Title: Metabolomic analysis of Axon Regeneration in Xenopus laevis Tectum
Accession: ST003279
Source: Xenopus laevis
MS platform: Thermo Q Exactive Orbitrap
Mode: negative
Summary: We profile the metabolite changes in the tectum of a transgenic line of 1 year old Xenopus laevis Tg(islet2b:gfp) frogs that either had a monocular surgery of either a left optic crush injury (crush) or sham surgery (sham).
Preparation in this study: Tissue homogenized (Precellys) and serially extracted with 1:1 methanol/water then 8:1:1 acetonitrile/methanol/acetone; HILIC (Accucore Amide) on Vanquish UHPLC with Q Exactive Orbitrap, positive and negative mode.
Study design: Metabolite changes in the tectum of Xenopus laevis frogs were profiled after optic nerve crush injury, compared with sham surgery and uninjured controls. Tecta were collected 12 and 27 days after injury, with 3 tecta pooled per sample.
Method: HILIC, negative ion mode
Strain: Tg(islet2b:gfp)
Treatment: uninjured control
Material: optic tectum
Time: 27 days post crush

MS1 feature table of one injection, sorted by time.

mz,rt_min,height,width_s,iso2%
216.877,4.29,3.4e3,7,-
337.996,4.29,3.3e3,12,-
441.682,4.30,2.6e4,8,-
135.970,4.30,2.3e4,9,-
443.679,4.30,1.7e4,5,-
437.688,4.30,1.7e4,4,-
164.927,4.30,8.6e3,5,-
445.676,4.30,7.7e3,8,-
469.713,4.30,7.2e3,9,-
789.466,4.30,4.5e3,10,-
335.862,4.30,4.1e3,23,-
68.994,4.32,3.5e4,8,-
233.931,4.32,4.8e3,10,-
84.008,4.32,4.4e3,12,-
235.926,4.34,5.1e4,39,-
177.865,4.34,2.6e4,25,-
142.896,4.34,2.5e4,22,-
249.942,4.34,2.0e4,46,-
195.805,4.34,1.8e4,7,-
199.800,4.34,1.5e4,8,-
132.864,4.34,1.4e4,24,-
112.987,4.34,8.5e3,7,-
87.721,4.34,5.0e3,8,-
207.931,4.34,4.0e3,15,-
258.054,4.34,3.7e3,21,-
100.904,4.39,4.8e3,18,-
171.831,4.41,4.1e3,15,-
227.894,4.41,3.3e3,40,-
93.007,4.46,6.7e4,13,-
179.902,4.46,4.8e4,10,-
182.896,4.46,3.8e4,5,-
174.955,4.46,3.6e4,31,-
144.991,4.46,3.4e4,27,-
197.802,4.46,3.3e4,21,-
197.812,4.46,3.2e4,12,-
135.970,4.46,3.1e4,10,-
204.944,4.46,2.8e4,9,-
259.050,4.46,2.8e4,9,-
162.842,4.46,2.6e4,8,-
179.841,4.46,2.0e4,5,-
157.862,4.46,1.7e4,9,-
105.959,4.46,1.7e4,6,-
211.806,4.46,1.5e4,10,-
162.834,4.46,1.5e4,14,-
173.094,4.46,1.5e4,7,-
162.833,4.46,9.5e3,12,-
161.875,4.46,9.2e3,5,-
345.184,4.46,8.7e3,5,-
195.818,4.46,7.7e3,14,-
325.833,4.46,7.2e3,9,-
326.830,4.46,7.0e3,13,-
131.035,4.46,6.8e3,8,-
181.860,4.46,6.6e3,6,-
206.789,4.46,6.2e3,5,-
180.813,4.46,6.0e3,10,-
195.838,4.46,5.7e3,13,-
305.776,4.46,5.5e3,8,-
87.728,4.46,5.4e3,14,-
297.869,4.46,5.3e3,8,-
182.022,4.46,4.3e3,20,-
170.872,4.46,4.3e3,5,-
222.804,4.46,3.6e3,14,-
263.958,4.46,3.6e3,6,-
173.084,4.48,6.6e4,9,-
125.898,4.48,5.5e4,9,-
197.812,4.48,5.5e4,9,-
146.938,4.48,4.7e4,9,-
211.065,4.48,4.1e4,13,-
68.994,4.48,3.8e4,18,-
195.815,4.48,3.0e4,8,-
185.865,4.48,2.8e4,8,-
224.803,4.48,2.7e4,9,-
156.056,4.48,2.7e4,5,-
126.880,4.48,2.7e4,9,-
159.869,4.48,2.6e4,8,-
127.896,4.48,2.5e4,10,-
132.869,4.48,2.5e4,7,-
171.870,4.48,2.3e4,9,-
199.809,4.48,2.0e4,8,-
159.878,4.48,1.6e4,7,-
192.928,4.48,1.5e4,29,-
145.941,4.48,1.3e4,13,-
141.867,4.48,1.2e4,8,-
159.859,4.48,1.1e4,10,-
239.760,4.48,1.1e4,10,-
293.090,4.48,1.0e4,10,-
222.830,4.48,1.0e4,8,-
135.912,4.48,9.0e3,8,-
215.800,4.48,8.7e3,7,-
224.077,4.48,8.7e3,15,-
210.071,4.48,7.5e3,13,-
299.866,4.48,7.2e3,10,-
190.858,4.48,6.6e3,9,-
148.951,4.48,6.5e3,7,-
143.864,4.48,6.4e3,8,-
192.051,4.48,5.5e3,20,-
247.890,4.48,5.3e3,9,-
336.859,4.48,5.1e3,22,-
409.192,4.48,4.5e3,7,-
144.056,4.48,4.4e3,7,-
163.985,4.48,3.9e3,10,-
296.982,4.48,3.6e3,19,-
436.072,4.48,3.5e3,13,-
87.724,4.50,8.6e3,13,-
88.003,4.50,7.9e3,10,-
127.869,4.50,6.4e3,12,-
181.838,4.50,6.3e3,7,-
117.019,4.50,4.7e3,14,-
242.943,4.50,4.6e3,8,-
992.685,4.50,3.7e3,8,-
275.824,4.50,3.7e3,13,-
105.018,4.51,5.8e4,7,-
199.800,4.51,2.0e4,8,-
104.953,4.51,8.6e3,9,-
231.818,4.51,7.0e3,10,-
199.812,4.51,6.7e3,7,-
285.909,4.51,5.5e3,13,-
189.931,4.53,7.0e4,4,-
128.959,4.53,4.2e4,8,-
223.849,4.53,3.4e4,9,-
191.855,4.53,3.3e4,4,-
159.844,4.53,3.3e4,9,-
180.973,4.53,3.2e4,4,-
169.873,4.53,2.7e4,12,-
248.961,4.53,2.6e4,4,-
179.841,4.53,2.6e4,5,-
136.909,4.53,2.6e4,9,-
203.844,4.53,2.3e4,8,-
161.849,4.53,2.1e4,7,-
102.956,4.53,1.9e4,8,-
163.846,4.53,1.7e4,8,-
181.899,4.53,1.5e4,10,-
238.858,4.53,1.5e4,13,-
132.863,4.53,1.4e4,4,-
240.855,4.53,1.3e4,9,-
265.851,4.53,1.3e4,7,-
316.948,4.53,1.2e4,4,-
125.872,4.53,1.1e4,9,-
258.916,4.53,1.1e4,13,-
194.915,4.53,1.1e4,13,-
203.947,4.53,1.1e4,21,-
164.927,4.53,1.0e4,9,-
384.936,4.53,9.6e3,5,-
164.899,4.53,9.4e3,9,-
210.824,4.53,8.9e3,10,-
306.773,4.53,8.8e3,5,-
315.805,4.53,8.6e3,3,-
178.904,4.53,8.4e3,13,-
87.725,4.53,8.2e3,10,-
248.887,4.53,8.1e3,16,-
94.924,4.53,8.0e3,8,-
789.508,4.53,7.3e3,7,-
160.847,4.53,7.0e3,7,-
340.684,4.53,6.6e3,7,-
172.027,4.53,5.9e3,6,-
182.899,4.53,5.8e3,24,-
267.848,4.53,5.7e3,9,-
308.770,4.53,5.7e3,9,-
253.827,4.53,5.5e3,7,-
118.930,4.53,5.3e3,9,-
87.727,4.53,5.3e3,12,-
316.801,4.53,5.3e3,16,-
183.920,4.53,4.7e3,9,-
125.883,4.53,4.6e3,10,-
227.894,4.53,4.1e3,8,-
122.893,4.53,3.8e3,12,-
635.779,4.53,3.7e3,10,-
182.896,4.55,4.2e4,4,-
236.096,4.55,3.0e4,12,30
165.836,4.55,2.7e4,10,-
222.080,4.55,2.7e4,14,-
250.112,4.55,2.5e4,10,-
383.158,4.55,2.1e4,15,-
199.810,4.55,2.1e4,7,-
105.959,4.55,1.8e4,7,-
209.061,4.55,1.7e4,13,-
132.870,4.55,1.6e4,8,-
174.864,4.55,1.6e4,9,-
128.877,4.55,1.5e4,8,-
213.803,4.55,1.5e4,10,-
211.831,4.55,1.4e4,9,-
188.933,4.55,1.4e4,13,-
471.710,4.55,1.3e4,6,-
215.868,4.55,1.3e4,26,-
184.886,4.55,1.0e4,15,-
208.826,4.55,9.5e3,8,-
96.959,4.55,8.4e3,7,-
172.147,4.55,6.7e3,10,-
183.848,4.55,6.1e3,14,-
273.828,4.55,6.0e3,13,-
91.876,4.55,5.9e3,15,-
126.904,4.55,5.8e3,10,-
160.896,4.55,5.5e3,12,-
75.007,4.55,5.4e3,35,-
172.101,4.55,5.0e3,8,-
160.954,4.55,4.9e3,13,-
160.835,4.55,4.8e3,12,-
199.835,4.55,4.8e3,7,-
231.071,4.55,4.6e3,32,-
160.863,4.55,4.1e3,8,-
87.729,4.55,3.5e3,17,-
197.803,4.56,6.9e4,25,-
195.806,4.56,4.6e4,17,-
199.800,4.56,2.6e4,12,-
225.897,4.56,1.2e4,44,-
137.008,4.58,1.5e4,8,-
159.869,4.58,1.3e4,4,-
148.952,4.58,8.8e3,6,-
87.726,4.58,7.5e3,12,-
441.445,4.58,3.4e3,9,-
199.801,4.60,1.6e4,6,-
181.860,4.60,7.6e3,14,-
208.059,4.60,6.6e3,17,-
208.988,4.60,4.6e3,17,-
207.931,4.60,3.9e3,7,-
162.842,4.67,1.1e4,6,-
195.819,4.67,6.4e3,18,-
197.835,4.67,4.5e3,6,-
284.081,4.67,4.2e3,5,-
211.058,4.67,3.9e3,43,-
131.989,4.67,3.9e3,17,-
105.018,4.69,2.5e4,14,-
182.896,4.69,2.4e4,6,-
199.810,4.69,1.8e4,7,-
172.092,4.69,7.7e3,5,-
132.869,4.69,7.5e3,5,-
789.486,4.69,6.3e3,9,-
195.784,4.69,5.6e3,16,-
187.861,4.70,2.0e4,6,-
195.816,4.74,2.2e4,8,-
195.839,4.76,4.4e3,8,-
635.756,4.76,3.4e3,10,-
179.841,4.77,2.9e4,7,-
248.961,4.77,2.0e4,9,-
137.008,4.77,1.4e4,6,-
414.651,4.77,6.5e3,14,-
110.898,4.77,6.4e3,5,-
261.813,4.77,5.0e3,10,-
195.781,4.77,4.5e3,22,-
208.839,4.77,4.0e3,25,-
197.803,4.79,4.9e4,13,-
68.994,4.79,1.8e4,10,-
159.844,4.83,4.7e4,5,-
223.849,4.83,4.0e4,4,-
177.844,4.83,4.0e4,8,-
199.800,4.83,3.4e4,6,-
180.972,4.83,2.8e4,7,-
161.849,4.83,2.6e4,4,-
182.896,4.83,2.5e4,7,-
126.880,4.83,2.5e4,4,-
174.955,4.83,2.4e4,5,-
163.846,4.83,2.4e4,7,-
128.959,4.83,2.0e4,9,-
136.909,4.83,1.8e4,5,-
128.877,4.83,1.6e4,4,-
157.862,4.83,1.5e4,5,-
172.083,4.83,1.3e4,9,-
456.674,4.83,1.3e4,10,-
447.673,4.83,1.2e4,4,-
265.851,4.83,1.1e4,5,-
181.838,4.83,1.1e4,8,-
159.859,4.83,1.1e4,4,-
206.840,4.83,1.1e4,5,-
168.875,4.83,1.1e4,4,-
267.848,4.83,1.0e4,13,-
789.484,4.83,8.0e3,6,-
165.843,4.83,7.8e3,7,-
450.683,4.83,7.8e3,17,-
186.883,4.83,7.3e3,8,-
432.583,4.83,6.8e3,10,-
196.912,4.83,5.4e3,9,-
407.661,4.83,4.2e3,16,-
87.723,4.83,4.1e3,17,-
275.824,4.83,4.0e3,7,-
436.576,4.83,4.0e3,23,-
469.713,4.84,7.0e4,3,-
259.817,4.84,6.7e4,4,-
138.859,4.84,5.2e4,12,-
189.858,4.84,5.0e4,5,-
186.103,4.84,5.0e4,14,-
409.656,4.84,4.9e4,8,-
467.716,4.84,4.8e4,4,-
471.710,4.84,4.0e4,3,-
417.644,4.84,3.5e4,10,-
173.084,4.84,3.2e4,12,-
203.844,4.84,2.6e4,8,-
416.609,4.84,2.4e4,9,-
418.606,4.84,2.3e4,13,-
452.680,4.84,2.3e4,8,-
420.603,4.84,2.2e4,8,-
454.677,4.84,1.9e4,18,-
102.956,4.84,1.7e4,4,-
465.719,4.84,1.7e4,6,-
473.707,4.84,1.6e4,6,-
258.819,4.84,1.4e4,4,-
211.831,4.84,1.3e4,8,-
253.827,4.84,1.2e4,5,-
435.692,4.84,1.1e4,9,-
156.056,4.84,1.1e4,8,-
414.612,4.84,1.1e4,9,-
217.865,4.84,1.1e4,13,-
194.915,4.84,1.0e4,4,-
419.641,4.84,9.3e3,6,-
94.924,4.84,9.1e3,16,-
248.887,4.84,8.9e3,15,-
297.869,4.84,8.7e3,8,-
434.580,4.84,8.5e3,5,-
217.860,4.84,7.6e3,5,-
127.869,4.84,7.6e3,5,-
132.869,4.84,7.4e3,13,-
220.797,4.84,7.3e3,7,-
240.855,4.84,7.2e3,4,-
104.953,4.84,6.7e3,10,-
138.019,4.84,5.9e3,6,-
87.726,4.84,4.8e3,8,-
87.727,4.84,4.6e3,7,-
495.729,4.84,3.9e3,8,-
493.731,4.84,3.8e3,8,-
273.827,4.84,3.5e3,10,-
458.671,4.86,6.5e3,10,-
195.806,4.90,3.7e4,17,-
422.600,4.90,8.2e3,10,-
94.989,4.90,3.5e3,6,-
157.872,4.91,7.9e3,6,-
180.899,4.93,6.0e4,5,-
180.972,4.93,3.0e4,4,-
179.841,4.93,2.2e4,3,-
137.008,4.93,1.5e4,4,-
316.948,4.93,9.6e3,4,-
164.839,4.93,8.9e3,22,-
256.822,4.93,6.4e3,3,-
119.946,4.93,5.0e3,8,-
135.912,4.93,3.5e3,5,-
87.722,4.93,3.4e3,8,-
92.927,4.97,1.3e4,4,-
105.018,4.97,1.2e4,3,-
166.832,5.04,7.2e4,9,-
170.870,5.04,5.5e4,6,-
259.817,5.04,3.1e4,5,-
469.713,5.04,2.5e4,6,-
179.841,5.04,2.1e4,5,-
125.899,5.04,2.1e4,6,-
223.798,5.04,1.3e4,6,-
173.084,5.04,9.7e3,7,-
248.960,5.04,8.0e3,7,-
473.707,5.04,6.5e3,9,-
447.673,5.04,6.5e3,4,-
244.096,5.04,5.6e3,12,-
195.796,5.04,3.7e3,9,-
789.504,5.09,4.3e3,8,-
164.832,5.09,3.4e3,16,-
180.972,5.12,3.6e4,4,-
92.927,5.12,2.0e4,3,-
182.896,5.12,1.9e4,4,-
128.959,5.12,1.7e4,4,-
126.880,5.12,1.6e4,4,-
169.873,5.12,1.5e4,4,-
146.938,5.12,1.4e4,3,-
248.887,5.12,1.1e4,5,-
238.858,5.12,9.8e3,4,-
265.851,5.12,9.8e3,5,-
104.953,5.12,8.8e3,3,-
217.860,5.12,7.7e3,5,-
188.933,5.12,7.5e3,6,-
168.875,5.12,7.0e3,5,-
258.916,5.12,6.8e3,8,-
316.948,5.12,5.5e3,9,-
195.818,5.12,5.1e3,13,-
225.846,5.12,5.1e3,6,-
264.935,5.12,4.9e3,8,-
160.915,5.12,4.7e3,10,-
250.884,5.12,4.0e3,4,-
110.898,5.12,3.5e3,4,-
200.805,5.14,5.3e4,6,-
138.859,5.14,1.7e4,3,-
136.909,5.14,1.0e4,3,-
204.944,5.14,8.7e3,5,-
432.582,5.14,3.9e3,16,-
208.934,5.14,3.7e3,9,-
87.727,5.14,3.4e3,10,-
198.808,5.21,6.3e4,6,-
82.971,5.21,6.2e4,4,-
190.928,5.21,4.6e4,6,-
257.819,5.21,3.7e4,4,-
180.899,5.21,3.0e4,4,-
172.867,5.21,2.9e4,4,-
92.927,5.21,2.1e4,4,-
94.924,5.21,1.4e4,5,-
248.960,5.21,1.2e4,4,-
437.688,5.21,1.1e4,4,-
469.713,5.21,1.0e4,4,-
223.799,5.21,8.9e3,5,-
471.710,5.21,7.2e3,4,-
108.901,5.21,4.6e3,13,-
82.971,5.30,4.9e4,4,-
190.928,5.30,2.9e4,3,-
92.927,5.30,1.9e4,4,-
92.006,5.30,1.8e4,5,-
128.959,5.30,1.2e4,5,-
93.007,5.30,7.6e3,6,-
